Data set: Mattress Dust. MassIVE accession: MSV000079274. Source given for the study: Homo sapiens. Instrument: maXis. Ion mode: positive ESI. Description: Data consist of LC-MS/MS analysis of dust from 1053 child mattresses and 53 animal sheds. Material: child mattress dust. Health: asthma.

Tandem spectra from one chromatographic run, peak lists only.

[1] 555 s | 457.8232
#Peak m/z,int
377.2166,0.85
333.1922,1.00
221.1370,0.96
144.0735,0.73

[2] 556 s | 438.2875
#Peak m/z,int
438.7850,0.38
438.2863,1.00

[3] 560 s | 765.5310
#Peak m/z,int
765.5308,1.00

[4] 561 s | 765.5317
#Peak m/z,int
765.5327,1.00

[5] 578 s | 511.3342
#Peak m/z,int
511.3326,1.00
333.1867,0.06
144.5771,0.06
144.0768,0.08

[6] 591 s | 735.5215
#Peak m/z,int
735.5207,1.00

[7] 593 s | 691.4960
#Peak m/z,int
691.4955,1.00

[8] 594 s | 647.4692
#Peak m/z,int
647.4698,1.00
177.1128,0.01

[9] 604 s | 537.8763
#Peak m/z,int
536.2736,0.56
535.2678,1.00
521.2501,0.05
507.2688,0.07
506.2334,0.05
476.2513,0.07
464.2893,0.06
463.2839,0.08

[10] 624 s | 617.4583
#Peak m/z,int
617.4596,1.00

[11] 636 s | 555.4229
#Peak m/z,int
555.4221,1.00
553.3514,0.04

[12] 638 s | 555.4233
#Peak m/z,int
555.5051,0.05
555.4232,1.00

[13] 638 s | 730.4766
#Peak m/z,int
730.4774,1.00
333.1867,0.04
188.1014,0.06
144.0770,0.07

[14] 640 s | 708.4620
#Peak m/z,int
708.4625,1.00
377.2132,0.06
188.1074,0.04
177.1127,0.05
166.0896,0.09
144.0765,0.08
133.0921,0.03

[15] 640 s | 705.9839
#Peak m/z,int
377.2189,0.36
221.1349,0.26
188.1088,0.30
177.1117,0.55
166.0919,0.41
144.0764,0.83
133.0854,1.00

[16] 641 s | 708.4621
#Peak m/z,int
708.4618,1.00
421.2353,0.03
377.2122,0.05
210.1165,0.03
188.1018,0.03
177.1124,0.06
144.0755,0.08
133.0870,0.04

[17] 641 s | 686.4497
#Peak m/z,int
686.4483,1.00
377.2108,0.04
177.1138,0.05
166.0871,0.06
144.0746,0.05
133.0858,0.08

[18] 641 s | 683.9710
#Peak m/z,int
557.4037,0.39
485.3434,0.33
421.2417,0.57
377.2145,0.50
333.1844,0.49
221.1423,0.43
188.1025,0.69
177.1116,0.67
166.0913,0.39
144.0754,0.53
133.0880,1.00

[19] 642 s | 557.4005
#Peak m/z,int
557.4008,1.00
555.4270,0.11

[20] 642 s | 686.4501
#Peak m/z,int
686.4496,1.00
333.1899,0.04
188.1031,0.02
177.1102,0.03
166.0908,0.05
144.0811,0.04
133.0876,0.03

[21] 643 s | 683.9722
#Peak m/z,int
377.2141,0.53
333.1926,0.43
221.1369,0.77
210.1185,0.53
188.0997,0.39
177.1100,1.00
166.0906,0.63
155.0970,0.46
144.0771,0.94
133.0858,0.85

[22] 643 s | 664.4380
#Peak m/z,int
664.4362,1.00
413.2902,0.04
377.2202,0.05
333.1918,0.06
221.1410,0.04
177.1131,0.10
166.0908,0.06
144.0793,0.05
133.0883,0.05

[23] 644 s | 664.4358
#Peak m/z,int
664.4350,1.00
485.3437,0.02
413.2815,0.02
377.2174,0.04
221.1410,0.02
188.1021,0.03
177.1119,0.02
166.0910,0.03
144.0763,0.05
133.0889,0.04

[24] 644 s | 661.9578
#Peak m/z,int
659.4688,0.93
421.2415,0.70
419.2354,0.41
378.2154,0.41
333.1918,0.34
210.1153,0.59
188.1059,0.36
177.1121,1.00
166.0909,0.35
155.0976,0.32
144.0795,0.66
133.0850,0.81
117.0917,0.56

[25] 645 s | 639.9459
#Peak m/z,int
529.3552,0.29
513.3585,0.26
421.2368,0.33
331.1702,0.28
210.1182,0.78
188.1019,0.27
177.1130,0.59
166.0900,0.64
144.0763,1.00
133.0866,0.47

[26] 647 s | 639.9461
#Peak m/z,int
421.2338,0.30
377.2190,0.34
333.1934,0.34
331.1790,0.31
210.1082,0.30
177.1125,0.62
166.0896,0.51
155.0999,0.32
144.0775,1.00
133.0873,0.74

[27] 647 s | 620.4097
#Peak m/z,int
620.4106,1.00
377.2177,0.05
221.1370,0.03
177.1126,0.03
166.0911,0.03
144.0757,0.07

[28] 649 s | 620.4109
#Peak m/z,int
620.4106,1.00
529.3656,0.02
483.3668,0.03
421.2366,0.04
331.1730,0.03
177.1101,0.05
166.0882,0.02
144.0763,0.06
133.0898,0.03

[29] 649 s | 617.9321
#Peak m/z,int
615.4391,0.95
421.2368,0.40
377.2084,0.70
221.1366,0.50
177.1131,1.00
166.0892,0.73
144.0763,0.87
133.0863,0.76
102.0659,0.40

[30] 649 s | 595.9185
#Peak m/z,int
421.2409,0.39
377.2122,0.55
333.1870,0.39
188.1071,0.43
177.1126,1.00
166.0887,0.68
144.0784,0.51
133.0845,0.83

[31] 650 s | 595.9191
#Peak m/z,int
569.3126,0.31
515.3481,0.29
513.3766,0.33
377.2156,0.33
333.1899,0.34
289.1700,0.29
221.1381,0.52
210.1156,0.40
199.0937,0.44
188.1039,0.39
177.1136,0.98
166.0896,0.91
144.0766,1.00
133.0859,0.77

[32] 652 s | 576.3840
#Peak m/z,int
576.3854,1.00
569.3063,0.07
333.1920,0.06
188.1043,0.07
177.1131,0.10
166.0883,0.06
144.0760,0.09
133.0826,0.06

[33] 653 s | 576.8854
#Peak m/z,int
576.8843,1.00
144.0769,0.13

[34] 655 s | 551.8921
#Peak m/z,int
421.2384,0.79
419.2301,0.88
333.1870,0.67
289.1650,0.79
177.1105,0.98
144.0770,1.00
133.0845,0.71

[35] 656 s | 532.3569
#Peak m/z,int
532.3563,1.00
525.2880,0.05
177.1146,0.11
144.0790,0.05
133.0838,0.10

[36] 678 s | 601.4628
#Peak m/z,int
601.4627,1.00
